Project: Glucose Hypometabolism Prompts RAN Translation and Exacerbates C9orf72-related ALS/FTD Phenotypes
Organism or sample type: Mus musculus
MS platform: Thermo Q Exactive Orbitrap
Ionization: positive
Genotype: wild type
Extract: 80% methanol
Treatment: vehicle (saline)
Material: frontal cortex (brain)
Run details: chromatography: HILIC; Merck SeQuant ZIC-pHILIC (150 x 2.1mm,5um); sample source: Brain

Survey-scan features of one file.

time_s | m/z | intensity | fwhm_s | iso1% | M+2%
38 | 163.139 | 2.9e4 | 19 | - | -
49 | 163.139 | 2.0e4 | 22 | - | -
56 | 163.139 | 2.3e4 | 34 | - | -
71 | 170.128 | 4.7e4 | 37 | - | -
86 | 265.176 | 4.4e4 | 43 | - | -
96 | 100.112 | 1.9e5 | 30 | 8 | -
99 | 101.107 | 2.1e4 | 32 | - | -
103 | 210.169 | 2.0e4 | 52 | - | -
104 | 217.104 | 2.5e4 | 22 | - | -
104 | 209.110 | 1.9e4 | 32 | - | -
108 | 104.107 | 1.5e5 | 22 | 6 | -
111 | 554.174 | 3.7e4 | 13 | 44 | -
111 | 628.191 | 2.2e4 | 11 | - | -
111 | 702.210 | 2.2e4 | 5 | - | -
111 | 163.139 | 1.8e4 | 21 | - | -
114 | 907.559 | 1.3e5 | 13 | 96 | -
114 | 449.347 | 6.7e4 | 16 | - | -
114 | 76.379 | 3.0e4 | 7 | - | -
114 | 73.933 | 2.9e4 | 9 | - | -
114 | 71.487 | 2.4e4 | 9 | - | -
115 | 863.533 | 2.7e5 | 13 | 83 | -
115 | 640.401 | 1.8e5 | 13 | 112 | -
115 | 885.546 | 1.7e5 | 16 | 101 | -
115 | 929.572 | 8.3e4 | 10 | 72 | -
115 | 951.585 | 5.5e4 | 16 | 88 | -
115 | 518.080 | 4.7e4 | 10 | - | -
115 | 506.823 | 4.7e4 | 10 | 80 | -
115 | 684.427 | 3.9e4 | 9 | 108 | -
115 | 495.816 | 3.4e4 | 13 | - | -
115 | 83.717 | 3.4e4 | 12 | - | -
115 | 421.315 | 3.3e4 | 20 | - | -
115 | 316.283 | 2.5e4 | 10 | - | -
115 | 480.155 | 2.2e4 | 7 | - | -
116 | 391.282 | 2.9e5 | 5 | - | -
116 | 625.726 | 2.5e5 | 12 | 117 | -
116 | 434.947 | 2.0e5 | 9 | 41 | -
116 | 655.077 | 1.4e5 | 10 | 89 | -
116 | 536.163 | 1.4e5 | 13 | 40 | -
116 | 213.159 | 1.2e5 | 8 | - | -
116 | 610.181 | 9.3e4 | 13 | 60 | 31
